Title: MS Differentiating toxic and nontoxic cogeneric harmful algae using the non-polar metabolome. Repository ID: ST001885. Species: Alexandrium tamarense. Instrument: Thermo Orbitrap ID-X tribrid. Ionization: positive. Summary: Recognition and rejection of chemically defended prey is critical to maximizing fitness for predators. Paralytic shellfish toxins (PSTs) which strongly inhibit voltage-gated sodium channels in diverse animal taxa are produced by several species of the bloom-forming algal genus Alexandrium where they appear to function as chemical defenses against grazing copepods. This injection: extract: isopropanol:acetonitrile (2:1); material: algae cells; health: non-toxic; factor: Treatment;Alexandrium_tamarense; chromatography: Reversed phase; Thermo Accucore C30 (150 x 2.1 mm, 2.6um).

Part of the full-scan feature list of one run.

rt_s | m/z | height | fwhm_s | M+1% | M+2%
165 | 741.640 | 1.3e6 | 2 | - | -
165 | 722.431 | 1.2e6 | 3 | 40 | -
165 | 759.651 | 1.2e6 | 2 | - | -
165 | 764.606 | 1.1e6 | 2 | - | -
165 | 769.574 | 1.1e6 | 2 | - | -
165 | 402.339 | 1.1e6 | 2 | - | -
165 | 359.316 | 9.4e5 | 3 | - | -
165 | 984.677 | 8.9e5 | 6 | 76 | -
165 | 376.342 | 8.5e5 | 3 | - | -
165 | 341.305 | 5.8e5 | 6 | - | -
165 | 724.536 | 5.8e5 | 3 | - | -
165 | 764.568 | 4.7e5 | 5 | - | -
165 | 788.678 | 4.6e5 | 2 | - | -
165 | 782.485 | 4.0e5 | 4 | 48 | -
165 | 666.494 | 3.9e5 | 3 | - | -
165 | 888.656 | 3.9e5 | 2 | - | -
165 | 396.347 | 2.3e6 | 3 | 17 | -
165 | 621.311 | 1.9e6 | 3 | 40 | -
165 | 835.603 | 1.3e6 | 6 | - | -
165 | 732.541 | 8.0e5 | 3 | 51 | -
165 | 838.581 | 6.5e5 | 2 | - | -
165 | 680.531 | 4.4e5 | 5 | - | -
166 | 1150.794 | 1.4e6 | 3 | 88 | -
166 | 1715.035 | 6.3e5 | 3 | - | -
166 | 768.541 | 5.5e5 | 5 | - | -
166 | 800.604 | 4.7e5 | 2 | - | -
166 | 373.322 | 4.4e5 | 3 | - | -
166 | 760.500 | 1.2e6 | 4 | 67 | -
166 | 740.487 | 8.9e5 | 4 | - | -
166 | 904.524 | 8.0e5 | 4 | 59 | -
166 | 173.449 | 6.8e5 | 6 | - | -
167 | 767.473 | 2.5e6 | 3 | 50 | 11
167 | 749.460 | 5.6e5 | 3 | - | -
167 | 790.784 | 5.0e5 | 3 | - | -
167 | 622.447 | 4.8e5 | 4 | - | -
167 | 778.290 | 4.7e5 | 3 | - | -
167 | 854.578 | 2.3e6 | 3 | 48 | -
167 | 868.594 | 1.8e6 | 3 | 53 | -
167 | 919.590 | 1.7e6 | 3 | 43 | -
167 | 811.511 | 1.4e6 | 3 | - | -
167 | 173.448 | 1.3e6 | 3 | - | -
167 | 810.515 | 6.4e5 | 3 | - | -
167 | 866.561 | 6.3e5 | 6 | - | -
167 | 754.477 | 5.0e5 | 3 | - | -
167 | 853.579 | 4.9e5 | 6 | - | -
167 | 710.499 | 4.1e5 | 7 | - | -
168 | 794.556 | 3.8e6 | 3 | 49 | 12
168 | 804.562 | 1.6e6 | 4 | 48 | -
168 | 1741.050 | 1.2e6 | 3 | 123 | 85
168 | 886.583 | 1.2e6 | 6 | 67 | -
168 | 805.429 | 7.9e5 | 3 | 35 | -
168 | 809.500 | 7.0e5 | 3 | - | -
168 | 848.625 | 6.5e5 | 3 | 66 | -
168 | 852.620 | 6.5e5 | 3 | 62 | -
168 | 587.410 | 5.0e5 | 4 | - | -
168 | 741.490 | 4.3e5 | 3 | - | -
168 | 941.528 | 3.8e5 | 4 | - | -
168 | 986.583 | 3.8e5 | 3 | - | -
168 | 810.496 | 1.4e6 | 5 | 55 | 56
168 | 956.683 | 7.5e5 | 3 | 62 | -
168 | 979.539 | 7.3e5 | 4 | 45 | -
168 | 728.568 | 6.0e5 | 4 | 47 | -
168 | 942.530 | 4.1e5 | 4 | - | -
168 | 355.368 | 3.9e5 | 4 | - | -
169 | 417.377 | 1.1e6 | 3 | - | -
169 | 955.543 | 7.8e5 | 4 | 89 | -
169 | 850.583 | 7.1e5 | 4 | 68 | -
169 | 864.575 | 6.5e5 | 12 | - | -
169 | 844.593 | 6.4e5 | 4 | 36 | 27
169 | 972.714 | 4.5e5 | 3 | - | -
169 | 950.584 | 2.1e6 | 7 | 53 | 19
169 | 436.342 | 1.9e6 | 3 | - | -
169 | 934.641 | 1.3e6 | 3 | 57 | -
169 | 367.336 | 5.6e5 | 3 | - | -
169 | 492.405 | 5.0e5 | 3 | - | -
169 | 838.581 | 4.9e5 | 3 | - | -
169 | 1419.927 | 4.3e5 | 3 | - | -
169 | 1004.682 | 4.3e5 | 3 | - | -
170 | 360.326 | 1.2e6 | 3 | 28 | -
170 | 946.641 | 7.7e5 | 4 | 59 | -
170 | 508.556 | 6.8e5 | 3 | - | -
170 | 636.505 | 6.2e5 | 3 | - | -
170 | 425.447 | 4.7e5 | 2 | - | -
171 | 874.640 | 2.7e6 | 3 | 62 | 20
171 | 700.536 | 1.6e6 | 4 | 44 | -
171 | 1006.698 | 6.7e5 | 6 | 87 | -
171 | 779.471 | 6.6e5 | 2 | - | -
171 | 550.468 | 5.9e5 | 3 | - | -
171 | 734.557 | 5.9e5 | 3 | - | -
171 | 706.526 | 5.3e5 | 7 | - | -
171 | 784.573 | 4.9e5 | 5 | - | -
171 | 940.651 | 1.9e6 | 4 | 66 | -
171 | 770.557 | 1.0e6 | 4 | 68 | -
171 | 904.724 | 7.3e5 | 5 | 80 | -
171 | 828.563 | 3.8e5 | 6 | - | -
172 | 1542.996 | 5.9e5 | 3 | - | -
172 | 1060.693 | 4.2e5 | 5 | - | -
172 | 898.640 | 4.0e5 | 2 | - | -
172 | 688.536 | 2.8e6 | 4 | 43 | -
172 | 1935.164 | 2.8e6 | 4 | 100 | 89
172 | 769.489 | 2.8e6 | 4 | 44 | 15
172 | 750.552 | 2.6e6 | 3 | 49 | -
172 | 856.594 | 2.3e6 | 4 | 51 | -
172 | 1004.631 | 1.2e6 | 6 | - | -
172 | 635.467 | 7.5e5 | 5 | - | -
172 | 574.468 | 7.2e5 | 3 | - | -
172 | 589.425 | 6.7e5 | 3 | - | -
172 | 751.478 | 6.3e5 | 3 | - | -
172 | 792.824 | 5.1e5 | 4 | - | -
172 | 1046.677 | 4.5e5 | 4 | - | -
172 | 823.531 | 4.3e5 | 4 | 71 | -
172 | 780.282 | 4.2e5 | 3 | - | -
173 | 340.357 | 2.2e6 | 4 | 31 | -
173 | 870.609 | 1.5e6 | 4 | 75 | -
173 | 173.448 | 1.3e6 | 4 | - | -
173 | 794.479 | 8.8e5 | 6 | - | -
173 | 1583.029 | 4.3e5 | 3 | - | -
173 | 841.578 | 5.9e5 | 4 | 79 | -
173 | 835.613 | 4.4e5 | 5 | - | -
173 | 800.531 | 4.4e5 | 4 | - | -
173 | 866.672 | 4.3e5 | 4 | - | -
174 | 744.541 | 2.5e6 | 3 | 36 | -
174 | 988.599 | 2.4e6 | 3 | 63 | 18
174 | 983.574 | 2.3e6 | 7 | 63 | 26
174 | 1005.634 | 8.0e5 | 5 | 40 | -
174 | 1519.957 | 6.6e5 | 4 | 38 | -
174 | 815.514 | 5.7e5 | 2 | - | -
174 | 766.583 | 5.4e5 | 4 | - | -
174 | 712.515 | 4.9e5 | 6 | - | -
174 | 858.598 | 4.2e5 | 4 | - | -
174 | 636.520 | 3.9e5 | 5 | - | -
174 | 981.555 | 3.5e6 | 7 | 63 | 17
174 | 437.483 | 3.2e6 | 4 | 35 | -
174 | 800.603 | 2.0e6 | 2 | 50 | -
174 | 1750.036 | 9.4e5 | 6 | 119 | -
174 | 954.667 | 6.0e5 | 13 | - | -
174 | 840.640 | 5.7e5 | 3 | - | -
174 | 776.233 | 5.5e5 | 2 | 63 | -
174 | 683.427 | 4.2e5 | 3 | - | -
175 | 830.578 | 2.6e6 | 3 | 40 | -
175 | 788.567 | 1.9e6 | 3 | - | -
175 | 975.667 | 1.4e6 | 3 | 69 | -
175 | 812.512 | 9.6e5 | 7 | 78 | 66
175 | 902.614 | 8.5e5 | 9 | 70 | -
175 | 1000.599 | 6.3e5 | 3 | 57 | -
175 | 807.445 | 6.1e5 | 6 | - | -
175 | 726.552 | 6.0e5 | 3 | - | -
175 | 612.484 | 5.7e5 | 4 | - | -
175 | 920.625 | 5.1e5 | 3 | 59 | -
176 | 772.573 | 1.1e6 | 4 | 49 | -
176 | 696.520 | 4.0e5 | 2 | - | -
176 | 854.635 | 3.7e6 | 3 | 57 | 18
176 | 312.326 | 2.4e6 | 3 | 23 | -
176 | 780.493 | 1.0e6 | 3 | 51 | -
176 | 640.515 | 4.7e5 | 10 | - | -
177 | 952.599 | 3.4e6 | 4 | 53 | 17
177 | 875.636 | 1.4e6 | 4 | 64 | 26
177 | 436.342 | 9.3e5 | 7 | - | -
177 | 680.703 | 4.0e5 | 2 | - | -
177 | 728.589 | 3.9e5 | 2 | - | -
177 | 759.661 | 1.2e6 | 6 | 51 | 17
177 | 506.441 | 1.1e6 | 3 | - | -
177 | 958.698 | 9.2e5 | 7 | 59 | 29
177 | 442.473 | 7.8e5 | 4 | 40 | -
177 | 832.572 | 7.1e5 | 4 | 53 | -
177 | 825.584 | 6.7e5 | 3 | 43 | -
177 | 596.489 | 4.6e5 | 6 | 41 | -
178 | 871.620 | 2.7e6 | 4 | 49 | 20
178 | 796.615 | 1.3e6 | 3 | 39 | -
178 | 759.743 | 1.1e6 | 3 | 56 | -
178 | 413.421 | 1.1e6 | 5 | 29 | -
178 | 710.578 | 1.0e6 | 3 | 37 | -
178 | 1419.927 | 5.7e5 | 5 | 42 | -
178 | 393.298 | 4.2e5 | 3 | - | -
178 | 846.609 | 2.8e6 | 4 | 47 | 17
178 | 760.572 | 2.7e6 | 3 | 44 | 16
178 | 391.366 | 2.3e6 | 4 | 22 | -
178 | 793.486 | 1.5e6 | 3 | 52 | 14
178 | 414.442 | 1.2e6 | 4 | 36 | -
178 | 601.444 | 5.7e5 | 4 | 33 | -
179 | 855.594 | 1.1e6 | 4 | - | -
179 | 561.451 | 5.2e5 | 6 | 38 | -
179 | 624.520 | 4.5e5 | 5 | 65 | -
179 | 520.436 | 3.8e5 | 3 | - | -
179 | 720.541 | 2.8e6 | 4 | 49 | 14
179 | 1006.698 | 2.1e6 | 4 | 63 | 25
179 | 787.693 | 1.3e6 | 6 | 73 | 17
179 | 464.373 | 1.1e6 | 7 | 32 | -
179 | 816.563 | 5.0e5 | 2 | 64 | -
179 | 667.432 | 4.9e5 | 3 | - | -
179 | 506.420 | 4.8e5 | 6 | 50 | -
179 | 389.134 | 3.8e5 | 3 | - | -
180 | 419.316 | 2.2e6 | 6 | 24 | -
180 | 706.719 | 1.8e6 | 4 | 42 | -
180 | 1228.705 | 1.4e6 | 4 | 59 | 24
180 | 844.594 | 9.0e5 | 7 | - | -
180 | 852.598 | 6.6e5 | 4 | 54 | -
180 | 622.504 | 5.5e5 | 4 | - | -
181 | 574.468 | 3.8e6 | 3 | 34 | -
181 | 1607.028 | 2.9e6 | 3 | 115 | 63
